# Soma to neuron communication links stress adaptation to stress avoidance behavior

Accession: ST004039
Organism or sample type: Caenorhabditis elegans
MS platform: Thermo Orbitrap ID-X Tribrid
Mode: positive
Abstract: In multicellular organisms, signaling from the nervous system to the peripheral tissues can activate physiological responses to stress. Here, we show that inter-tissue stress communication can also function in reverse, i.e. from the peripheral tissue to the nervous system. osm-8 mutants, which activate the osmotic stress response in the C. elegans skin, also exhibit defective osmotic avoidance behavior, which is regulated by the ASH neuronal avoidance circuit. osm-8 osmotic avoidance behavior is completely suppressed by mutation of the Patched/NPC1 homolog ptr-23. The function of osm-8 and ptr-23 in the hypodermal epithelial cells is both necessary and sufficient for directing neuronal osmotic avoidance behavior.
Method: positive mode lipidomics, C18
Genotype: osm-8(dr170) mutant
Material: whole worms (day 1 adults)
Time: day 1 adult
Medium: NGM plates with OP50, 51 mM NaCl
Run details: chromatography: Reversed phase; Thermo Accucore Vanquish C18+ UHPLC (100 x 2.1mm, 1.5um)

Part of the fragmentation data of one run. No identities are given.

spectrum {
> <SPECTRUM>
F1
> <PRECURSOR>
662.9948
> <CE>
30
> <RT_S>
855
#Ion m/z|Intensity
383.1403|4
439.2030|23
495.2654|100
551.3281|64
607.3907|28
}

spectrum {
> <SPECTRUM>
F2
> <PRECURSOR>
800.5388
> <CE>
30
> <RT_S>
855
#Ion m/z|Intensity
86.0962|3
184.0733|100
}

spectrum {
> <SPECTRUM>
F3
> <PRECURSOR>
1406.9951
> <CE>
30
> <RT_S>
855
#Ion m/z|Intensity
153.0402|10
246.0194|11
572.5560|12
603.5354|100
}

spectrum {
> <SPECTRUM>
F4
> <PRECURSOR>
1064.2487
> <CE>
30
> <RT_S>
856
#Ion m/z|Intensity
364.8848|69
386.9859|79
396.7050|75
730.8069|100
}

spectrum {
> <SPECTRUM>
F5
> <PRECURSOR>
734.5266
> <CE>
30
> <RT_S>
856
#Ion m/z|Intensity
96.0675|95
108.0643|89
144.8696|95
182.0035|91
549.6630|100
}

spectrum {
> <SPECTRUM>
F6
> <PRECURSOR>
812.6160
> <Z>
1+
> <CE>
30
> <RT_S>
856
#Ion m/z|Intensity
86.0966|3
184.0732|100
}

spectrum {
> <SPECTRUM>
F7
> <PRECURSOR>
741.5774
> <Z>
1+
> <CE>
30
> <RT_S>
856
#Ion m/z|Intensity
80.0493|31
103.9845|6
136.1211|5
144.8133|6
230.2297|6
244.0802|5
250.2537|13
251.2552|7
495.2680|6
570.5493|23
571.5511|100
}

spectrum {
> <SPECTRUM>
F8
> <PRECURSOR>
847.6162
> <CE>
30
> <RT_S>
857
#Ion m/z|Intensity
102.0552|44
204.1930|19
446.1198|17
603.5745|26
631.5624|100
759.7012|19
}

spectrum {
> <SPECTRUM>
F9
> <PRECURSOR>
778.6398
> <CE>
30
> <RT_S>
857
#Ion m/z|Intensity
86.0963|4
102.0556|2
116.1069|5
116.1431|40
184.0518|3
184.0732|100
185.0767|31
186.0776|22
187.0813|3
}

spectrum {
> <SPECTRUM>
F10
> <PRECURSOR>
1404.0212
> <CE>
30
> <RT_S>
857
#Ion m/z|Intensity
216.1242|31
340.3193|22
570.5485|100
607.4033|16
1145.3109|16
1170.0305|18
}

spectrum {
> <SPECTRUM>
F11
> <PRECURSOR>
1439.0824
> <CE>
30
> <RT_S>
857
#Ion m/z|Intensity
184.0732|100
251.3180|30
302.9563|23
818.3349|23
976.3521|24
}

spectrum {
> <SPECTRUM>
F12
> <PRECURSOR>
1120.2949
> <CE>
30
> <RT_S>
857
#Ion m/z|Intensity
145.1246|86
246.1180|92
310.8905|100
410.3213|100
}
